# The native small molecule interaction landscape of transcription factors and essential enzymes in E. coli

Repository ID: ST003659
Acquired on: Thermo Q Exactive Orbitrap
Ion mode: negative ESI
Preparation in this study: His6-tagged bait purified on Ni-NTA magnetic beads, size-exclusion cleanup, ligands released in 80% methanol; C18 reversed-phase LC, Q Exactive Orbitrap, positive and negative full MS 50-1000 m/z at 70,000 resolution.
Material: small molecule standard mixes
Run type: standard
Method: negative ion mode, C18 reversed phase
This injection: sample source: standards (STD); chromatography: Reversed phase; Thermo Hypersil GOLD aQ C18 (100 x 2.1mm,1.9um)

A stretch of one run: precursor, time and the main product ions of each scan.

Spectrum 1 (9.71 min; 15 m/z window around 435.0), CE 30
20-100%:
146.96 174.95
5-20%:
118.96 130.98 304.91
0-5%:
102.99 158.98 175.96 220.93 234.94 236.98 248.92 322.89 325.19 338.95 350.89 434.87 434.93

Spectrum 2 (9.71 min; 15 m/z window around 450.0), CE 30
20-100%:
57.03 102.99 117.00 130.98 132.98 146.96 158.98 160.98 174.96 222.94 234.94 258.98 264.90 274.96 280.95 310.96 338.95 380.90

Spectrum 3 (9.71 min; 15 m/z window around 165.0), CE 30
20-100%:
68.99 102.99 130.98 132.98
5-20%:
86.99 103.99 104.98 118.96 131.98
0-5%:
71.00 88.99 114.99 146.96 158.98

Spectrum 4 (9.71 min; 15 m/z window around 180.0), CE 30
20-100%:
118.96 146.96
5-20%:
174.95
0-5%:
61.99 145.00 147.96 150.95 168.96

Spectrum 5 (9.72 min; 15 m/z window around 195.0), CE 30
20-100%:
61.99 108.99 132.98 150.99 152.97 154.95 160.98 166.98 168.96 181.00 182.98
5-20%:
102.97 123.01 133.98 134.98 151.99 152.99 171.01

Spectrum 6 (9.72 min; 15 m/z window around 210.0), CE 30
20-100%:
144.01 168.96 182.98 197.99 204.03
5-20%:
102.99 117.00 130.98 160.98 169.96 174.99 180.97 183.98 184.97 188.97 196.99 200.99 207.01

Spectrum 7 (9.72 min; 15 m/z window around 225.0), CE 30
20-100%:
152.97 166.98 180.96 194.98 196.99
5-20%:
68.99 102.99 104.98 112.98 118.96 130.98 132.98 148.97 158.98 181.97 195.98 197.99 198.99

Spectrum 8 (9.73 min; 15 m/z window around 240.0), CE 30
20-100%:
102.99 130.98 132.98 150.99 181.00 209.00 210.00
5-20%:
117.00 146.96 152.99 162.99 182.00 183.00 188.97 202.99 210.99 216.97 236.99

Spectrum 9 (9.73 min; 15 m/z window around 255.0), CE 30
20-100%:
102.99 117.00 130.98 158.98
5-20%:
89.01 104.98 118.00 120.95 131.98 132.98 145.00 160.98 174.99 188.97 202.99 214.99 230.98 255.23

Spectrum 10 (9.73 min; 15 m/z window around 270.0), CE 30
20-100%:
102.99 130.98 158.98
5-20%:
61.99 104.98 114.99 117.00 131.98 132.98 146.96 159.98 160.97 174.96
0-5%:
86.99 103.99 120.95 147.97 230.97

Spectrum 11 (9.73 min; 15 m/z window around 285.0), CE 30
20-100%:
130.98 146.96 158.98 174.95 252.98
5-20%:
61.99 68.99 80.98 102.99 104.98 118.96 131.98 132.98 160.98 166.99 224.98 280.97 283.26

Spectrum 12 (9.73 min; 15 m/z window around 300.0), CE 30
20-100%:
146.96 174.95
5-20%:
118.96
0-5%:
147.96 175.96 183.01 220.93 297.15
